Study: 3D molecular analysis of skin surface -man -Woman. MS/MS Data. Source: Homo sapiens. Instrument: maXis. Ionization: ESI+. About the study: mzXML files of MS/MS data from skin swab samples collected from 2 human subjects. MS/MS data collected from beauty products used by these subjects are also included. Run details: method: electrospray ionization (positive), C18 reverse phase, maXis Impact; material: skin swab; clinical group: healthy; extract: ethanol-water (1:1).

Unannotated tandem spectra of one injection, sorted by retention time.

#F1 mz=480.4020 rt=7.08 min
strong (>30%): 480.4009
medium (5-30%): 131.9594 175.1235 225.1097 257.2107 294.2159 323.2327 325.2791 478.1961 478.8012

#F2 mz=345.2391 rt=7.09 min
strong (>30%): 113.0591 119.0840 147.1156 233.2291 248.1282 251.2385 252.2363 288.8603 324.2209 345.2349

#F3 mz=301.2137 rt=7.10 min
strong (>30%): 219.2030 301.2130
medium (5-30%): 161.1373 189.1636 236.2065 241.1245 242.0928 257.9485 258.2473 263.2561

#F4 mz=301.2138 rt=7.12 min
strong (>30%): 93.0690 107.0834 157.9940 166.1110 219.2132 239.2090 269.8880 299.1142 301.2126
medium (5-30%): 267.2363

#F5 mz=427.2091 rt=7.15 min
strong (>30%): 427.2082
medium (5-30%): 142.9404 151.0964 165.0532 258.1880 347.3176 349.3152 355.6861 359.7250 385.1555

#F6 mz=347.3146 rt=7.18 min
strong (>30%): 151.0949 345.2391 347.3170
medium (5-30%): 133.0853 153.1583 237.1511 252.0245 256.1837 265.7905 307.2300

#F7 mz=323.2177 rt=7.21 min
strong (>30%): 323.2173
medium (5-30%): 189.1251 229.1527 253.2201 254.1870 257.0476 261.2640 271.2137 277.2218 307.1806

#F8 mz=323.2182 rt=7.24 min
strong (>30%): 128.8412 140.0356 143.1570 153.1312 179.1363 218.0852 277.2220 285.2710 306.2784 321.2434

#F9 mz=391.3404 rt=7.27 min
strong (>30%): 131.0692 133.0843 147.0890 188.9966 196.1245 291.1005 349.2076 354.1566 359.7857 391.3386

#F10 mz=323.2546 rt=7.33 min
strong (>30%): 321.2411 323.2527
medium (5-30%): 145.0995 155.0508 163.8307 174.1790 211.1113 211.7914 277.2086 321.1571

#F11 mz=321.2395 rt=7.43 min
strong (>30%): 321.2394
medium (5-30%): 95.1019 115.1170 117.0943 161.1291 259.1967 262.2045 277.2229 319.1318 319.3052

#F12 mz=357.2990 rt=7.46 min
strong (>30%): 355.2607
medium (5-30%): 142.1563 183.7798 197.1740 233.2292 297.1695 338.3332 340.3608 341.3078 357.3026

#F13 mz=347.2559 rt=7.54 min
strong (>30%): 345.2381 347.2577
medium (5-30%): 140.9958 148.9511 169.1931 201.0043 282.1748 283.2289 287.8816 345.1556

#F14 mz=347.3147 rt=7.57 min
strong (>30%): 152.1010 183.0007 224.0864 225.1842 303.9352 345.2440 347.3106
medium (5-30%): 215.1851 267.8646 307.2582

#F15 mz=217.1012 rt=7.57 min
strong (>30%): 217.1046
medium (5-30%): 188.0428 208.2611 215.1617
weak (<5%): 93.9620 163.9480

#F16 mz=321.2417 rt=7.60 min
strong (>30%): 321.2397
medium (5-30%): 90.0562 97.0625 129.0943 143.0403 239.0306 243.9388 251.1722 275.7692 319.2125

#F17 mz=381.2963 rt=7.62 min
strong (>30%): 381.2986
medium (5-30%): 142.9975 164.9741 181.0862 189.0951 191.0185 250.0915 289.2527 340.1697 379.3282

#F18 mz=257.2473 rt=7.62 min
strong (>30%): 101.0550 149.1382 177.9237 181.1585 194.1117 203.1035 204.0235 221.1260 237.2155 257.2466

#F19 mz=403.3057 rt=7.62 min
strong (>30%): 171.1357 172.1364 254.0603 291.1242 319.1988 321.2034 325.2754 335.2625 383.3419 395.3309

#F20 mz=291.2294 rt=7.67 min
strong (>30%): 160.1320
medium (5-30%): 146.1082 173.1300 249.1135 252.2394 273.2137 273.2630 289.1190 289.1545 291.2299

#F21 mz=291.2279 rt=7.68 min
strong (>30%): 160.1313 160.1553 233.2230 275.2340 289.2155
medium (5-30%): 160.1906 161.1391 251.2006 273.2202 289.1241

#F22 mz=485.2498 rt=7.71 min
strong (>30%): 485.2515
medium (5-30%): 170.0771 177.1096 186.0640 222.2313 368.8762 396.8321 482.3858 483.2593 483.3813

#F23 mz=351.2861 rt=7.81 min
strong (>30%): 351.2854
medium (5-30%): 150.8371 179.1364 237.1389 238.0715 241.0102 293.2948 299.2624 331.1526 349.2764

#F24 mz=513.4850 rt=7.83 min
strong (>30%): 239.2350 257.2472
medium (5-30%): 123.1272 127.0717 133.0959 137.1305 258.2505 371.2536 413.2622 511.3825

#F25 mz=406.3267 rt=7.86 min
strong (>30%): 406.3269
medium (5-30%): 108.0848 174.0218 215.0978 267.1652 279.2673 337.2142 360.3218 363.1841 404.1570

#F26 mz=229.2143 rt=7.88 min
strong (>30%): 117.9617 131.0009 197.1035 201.1830 202.1941 211.1318 227.1029
medium (5-30%): 135.0039 183.1706 227.1594

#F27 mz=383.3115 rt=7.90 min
strong (>30%): 383.3136
medium (5-30%): 338.3444 339.3538 381.2922
weak (<5%): 191.1781 254.8477 291.1515 295.2375 315.2354 343.9426

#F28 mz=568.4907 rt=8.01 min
strong (>30%): 312.2546 313.2560 388.7657 568.4872
medium (5-30%): 195.1419 270.2414 298.2682 344.1604 417.3502 551.5010

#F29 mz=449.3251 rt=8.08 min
strong (>30%): 449.3197
medium (5-30%): 147.1228 183.0708 269.8521 311.1319 369.2928 381.2947 382.2923 383.0028 447.2939

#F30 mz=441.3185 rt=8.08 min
strong (>30%): 441.3199
medium (5-30%): 134.9991 195.1362 203.0325 286.2244 345.2318 367.1960 372.3665 387.1270 421.3032

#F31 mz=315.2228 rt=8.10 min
strong (>30%): 273.2696 315.2239
medium (5-30%): 137.1327 180.9924 196.9923 231.2122 245.1152 271.1254 292.8110 313.2349

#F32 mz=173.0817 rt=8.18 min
strong (>30%): 94.8555 113.9348 133.0360 133.0728 154.9715 171.1376

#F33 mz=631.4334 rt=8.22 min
strong (>30%): 135.0038 320.9715 358.2508 362.8689 418.4445 538.9814 624.2200 629.8616 631.4327
medium (5-30%): 612.5204

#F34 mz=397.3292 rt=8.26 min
strong (>30%): 397.3311
medium (5-30%): 172.0162 209.1524 246.8507 314.9066 325.1747 353.2394 355.7988 395.2714 395.3268

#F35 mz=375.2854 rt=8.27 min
strong (>30%): 341.3099 370.7859 373.3427 375.2837
medium (5-30%): 161.0986 263.2430 315.2246 336.2240 357.2005 373.3849

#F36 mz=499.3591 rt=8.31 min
strong (>30%): 499.3565
medium (5-30%): 284.8793 421.0788 440.3336 456.2022 459.2509 495.8518 496.3128 496.3481 497.3287

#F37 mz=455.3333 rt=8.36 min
strong (>30%): 455.3311
medium (5-30%): 127.1480 133.0821 162.9888 278.3035 313.3091 381.3380 408.8311 421.2342 452.8206

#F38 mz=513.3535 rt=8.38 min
strong (>30%): 297.2128 397.2733 511.3135 513.3541
medium (5-30%): 123.0411 181.0809 237.1513 247.1637 373.2661 498.4480

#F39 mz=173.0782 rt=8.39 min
strong (>30%): 173.0772
medium (5-30%): 91.3110 150.9545 155.0609 161.4425

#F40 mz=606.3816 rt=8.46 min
strong (>30%): 298.1685 318.9174 337.2393 368.9220 489.1822 545.3069 554.3792 576.3853 604.4761 606.3865

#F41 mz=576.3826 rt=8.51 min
strong (>30%): 576.3851
medium (5-30%): 177.1095 233.1742 306.2400 437.8686 532.8535 565.3920 573.4368 573.9036 574.4097

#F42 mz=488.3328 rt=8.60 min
strong (>30%): 135.0020 149.0192 182.1350 204.9514 207.1455 233.1194 422.1701 422.8901 485.8428 488.3372

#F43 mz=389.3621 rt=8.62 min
strong (>30%): 127.1488 129.9914 135.0997 197.2253 198.2261 272.7665 273.2828 313.3133 317.0401 389.3613

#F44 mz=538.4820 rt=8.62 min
strong (>30%): 260.0271 263.2464 266.2512 272.2605 314.2628 363.2634 496.2197 520.4660 535.2178 538.4786

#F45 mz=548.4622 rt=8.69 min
strong (>30%): 548.4667
medium (5-30%): 269.9535 279.2304 296.9017 301.2108 327.2166 371.2767 434.8671 436.8823 542.9532

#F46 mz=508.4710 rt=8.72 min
strong (>30%): 146.9055 158.0239 226.9526 270.9679 280.2651 331.2536 355.2545 383.0922 397.2560 399.3294

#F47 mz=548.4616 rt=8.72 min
strong (>30%): 409.1288 442.1475 467.7039 477.3428 538.2419 545.3747 548.4639
medium (5-30%): 272.1880 315.2279 479.2841

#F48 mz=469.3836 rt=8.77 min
strong (>30%): 469.3845
medium (5-30%): 135.8213 265.9658 266.9697 270.9914 299.7445 302.2168 331.9969 413.8162 433.2458

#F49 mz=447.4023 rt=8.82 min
strong (>30%): 381.2975 447.4044
medium (5-30%): 175.1367 195.1197 197.2215 226.9649 313.3126 382.3180 444.3354 444.4109

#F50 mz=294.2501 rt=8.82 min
strong (>30%): 158.9660 160.1339 161.1351
medium (5-30%): 95.0709 111.0807 121.8364 146.9684 252.9703 292.1573 294.2486

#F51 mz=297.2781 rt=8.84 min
strong (>30%): 158.9660 160.1325 184.8883 209.1983 233.2227 234.2291 235.1232 267.0475 269.2506 295.2200

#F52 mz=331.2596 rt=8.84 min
strong (>30%): 137.0580 189.9937 247.2071 289.1496 327.0722 329.0838 329.1921 331.2572
medium (5-30%): 261.3025 318.0718

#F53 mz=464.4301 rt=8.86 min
strong (>30%): 255.2639 270.9809 447.4026 448.4088
medium (5-30%): 159.1745 310.8477 352.1464 429.2285 445.3341 449.4174

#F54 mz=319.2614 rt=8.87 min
strong (>30%): 319.2606
medium (5-30%): 188.1245 252.8783 256.9680 259.0876 259.2894 261.1364 298.8699 317.0860 317.1335

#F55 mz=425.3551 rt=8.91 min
strong (>30%): 134.9990 185.8903 228.9932 239.1816 287.9645 309.0992 318.9743 344.2194 356.2045 421.3727

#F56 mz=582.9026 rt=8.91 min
strong (>30%): 566.5147 582.9034
medium (5-30%): 168.0482 226.9528 317.1747 320.1519 572.4239 580.3804 580.4947 581.2870

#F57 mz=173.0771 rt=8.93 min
strong (>30%): 173.0784
medium (5-30%): 117.0554 147.0672 150.1631 171.0621

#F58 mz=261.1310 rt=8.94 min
strong (>30%): 261.1296
medium (5-30%): 131.0167 145.9855 154.9319 174.9969 204.0689 231.1455 259.0840 259.1181

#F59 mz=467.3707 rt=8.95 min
strong (>30%): 465.3694 467.3692
medium (5-30%): 209.0429 210.9146 213.0997 377.1631 381.8622 402.2939 434.3605 465.3041

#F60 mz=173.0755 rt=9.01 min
strong (>30%): 173.0782
medium (5-30%): 90.8968 106.0562 158.0896 158.9737 160.0974
weak (<5%): 139.9909 158.1116

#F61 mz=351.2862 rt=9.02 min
strong (>30%): 159.1218 349.1869
medium (5-30%): 105.0114 188.1276 204.1174 236.9183 249.0885 289.7845 349.2225 349.3266

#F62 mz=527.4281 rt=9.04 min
strong (>30%): 527.4303
weak (<5%): 148.9293 199.1239 221.1113 226.1231 308.9420 320.8612 388.2441 416.0909 463.7146

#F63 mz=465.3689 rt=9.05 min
strong (>30%): 463.2878 463.3454 465.3726
medium (5-30%): 134.9962 193.9012 244.0073 268.0375 280.1026 306.8989 308.8930

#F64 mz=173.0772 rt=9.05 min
strong (>30%): 173.0775
medium (5-30%): 136.0372 158.0917 158.9186 160.9498 162.9100 164.2082

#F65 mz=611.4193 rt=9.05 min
strong (>30%): 129.0740 135.0034 270.9739 366.9790 474.9421 572.5386 605.0909 609.4039 609.9031 611.4154

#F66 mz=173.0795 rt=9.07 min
strong (>30%): 173.0785
medium (5-30%): 110.9528 114.9014 115.9556 122.0628 158.9738 159.0867 161.1518 163.1362
weak (<5%): 114.9185

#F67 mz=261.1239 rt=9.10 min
strong (>30%): 83.8983 116.9306 135.0015 144.0705 187.0590 259.0732
medium (5-30%): 167.1002 200.9451 218.9208

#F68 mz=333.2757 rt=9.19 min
strong (>30%): 119.0820 150.9742 163.1363 265.9758 290.0117 290.1643 331.1014 331.1456 331.2200 333.2730

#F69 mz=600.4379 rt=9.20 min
strong (>30%): 117.0879 135.0062 185.1315 235.1267 243.1749 313.3304 330.7437 464.9172 596.9965 597.7115

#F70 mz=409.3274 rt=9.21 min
strong (>30%): 409.3296
medium (5-30%): 107.9689 191.0793 224.9515 226.9739 257.0543 270.9750 271.9852 321.1607 385.0352

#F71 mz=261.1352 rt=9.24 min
strong (>30%): 136.0092 152.0420 180.1071 219.0914 227.1116 242.0957 248.7994 259.0938
medium (5-30%): 130.0843 177.0433

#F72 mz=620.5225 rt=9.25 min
strong (>30%): 214.1557 258.9369 270.9778 287.0127 289.1544 301.1761 554.2851 599.3611 618.4348 618.9303

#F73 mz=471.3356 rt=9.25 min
strong (>30%): 135.0268 200.0515 201.0691 268.9569 270.9769 409.3141 441.2734 468.2939 469.2764 469.3884

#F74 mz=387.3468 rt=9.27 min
strong (>30%): 134.9968 218.0117 256.2761 319.9169 321.3138 367.3639 385.2562 385.2905
medium (5-30%): 272.1192

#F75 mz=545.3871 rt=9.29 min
strong (>30%): 134.9993 543.3864
medium (5-30%): 149.0994 343.9391 364.1746 417.1350 421.8840 438.0941 474.9468 541.8643

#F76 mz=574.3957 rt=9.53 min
strong (>30%): 319.1911 434.8835 503.3829 533.4326 566.9708 571.3967 571.4437 571.9767 572.4147 572.8577

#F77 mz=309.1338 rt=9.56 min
strong (>30%): 143.0284 173.9034 175.0338 307.1487 309.1320
medium (5-30%): 135.0014
weak (<5%): 216.1671 263.0009

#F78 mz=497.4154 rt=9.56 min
strong (>30%): 158.9654 226.9500 254.1236 275.8450 315.0020 362.9199 413.9254 427.2144 495.2440 495.2877

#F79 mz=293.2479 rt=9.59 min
strong (>30%): 160.1337 293.2439
medium (5-30%): 103.0969 122.1002 123.0919 134.0344 158.9622 161.1345 249.1515 291.1618

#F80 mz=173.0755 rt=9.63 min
strong (>30%): 173.0794
medium (5-30%): 150.9766 159.0918

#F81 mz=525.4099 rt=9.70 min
strong (>30%): 525.4135
medium (5-30%): 156.9475 174.1371 176.9295 231.1032 256.9648 291.9941 459.1782 522.2665 523.4133

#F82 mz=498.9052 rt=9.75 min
strong (>30%): 211.1288 226.9501 284.2783 289.7472 294.9537 362.9226 430.9123 442.9017 455.3354 497.3332

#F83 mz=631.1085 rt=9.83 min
strong (>30%): 135.0039 200.9567 226.9527 270.9755 293.0329 430.9005 492.9319 629.4509 631.1134
medium (5-30%): 172.0949

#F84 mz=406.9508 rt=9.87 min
strong (>30%): 135.0048 270.9766 307.1641 358.9975 405.1790
medium (5-30%): 136.0001 202.9959 254.9464 291.8959 405.0738

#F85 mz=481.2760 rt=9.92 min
strong (>30%): 78.0552 211.0828 213.0217 226.9591 248.9223 303.1278 314.9978 343.1093 343.1499 409.4437

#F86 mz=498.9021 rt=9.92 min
strong (>30%): 226.9507 294.9424 362.9239 430.9123
medium (5-30%): 217.1108 257.0963 298.0349 316.8668 329.2506 457.3809

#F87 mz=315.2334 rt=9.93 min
strong (>30%): 135.0055 159.8558 184.8904 249.9091 251.9046 268.2592 313.2104
medium (5-30%): 184.9500

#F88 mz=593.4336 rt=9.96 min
strong (>30%): 142.9383 570.0316 570.3835 593.4333
medium (5-30%): 181.0889 269.9928 270.9762 443.7984 461.9503 511.2842

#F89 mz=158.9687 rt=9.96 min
strong (>30%): 118.0632 119.0558 119.0710 131.0601 145.0745 146.0815

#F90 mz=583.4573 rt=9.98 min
strong (>30%): 135.0034 226.9551 270.9753 309.9766 310.0010 362.9236 500.2176 580.9511 581.2782 581.4021

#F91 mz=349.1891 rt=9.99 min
strong (>30%): 327.3391 349.1840
medium (5-30%): 210.1929 218.1683 310.0379 311.1322 341.6838 347.0798 347.1763 347.2282

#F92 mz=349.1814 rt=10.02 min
strong (>30%): 160.1151 183.0251 191.0434 208.0775 263.0496 281.0060 301.2110 328.2832 347.1875 349.1823

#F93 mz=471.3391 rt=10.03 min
strong (>30%): 213.2220 217.0813 265.9497 287.0400 318.0758 329.1240 428.1574 428.2233 469.3244 469.3822

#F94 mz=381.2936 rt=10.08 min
strong (>30%): 139.0177 213.7745 232.0722 243.9420 245.1091 255.2069 267.1032 281.2162 312.9358 379.1762

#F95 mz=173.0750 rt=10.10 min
strong (>30%): 131.1011 150.0876 173.0785
medium (5-30%): 116.0649

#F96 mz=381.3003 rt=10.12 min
strong (>30%): 135.0039 338.0955 381.3002
medium (5-30%): 107.9648 120.0068 158.9613 280.1460 352.9256 379.1977 379.3352

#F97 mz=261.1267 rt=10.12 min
strong (>30%): 261.1299
medium (5-30%): 154.0588 214.0016
weak (<5%): 259.0641

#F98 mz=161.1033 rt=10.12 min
strong (>30%): 161.1045
medium (5-30%): 98.9779 117.0512 120.0831 130.0618 131.0622 145.0771 146.0965 148.9609 159.0190

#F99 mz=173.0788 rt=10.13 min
strong (>30%): 173.0803
medium (5-30%): 94.9274 158.1169
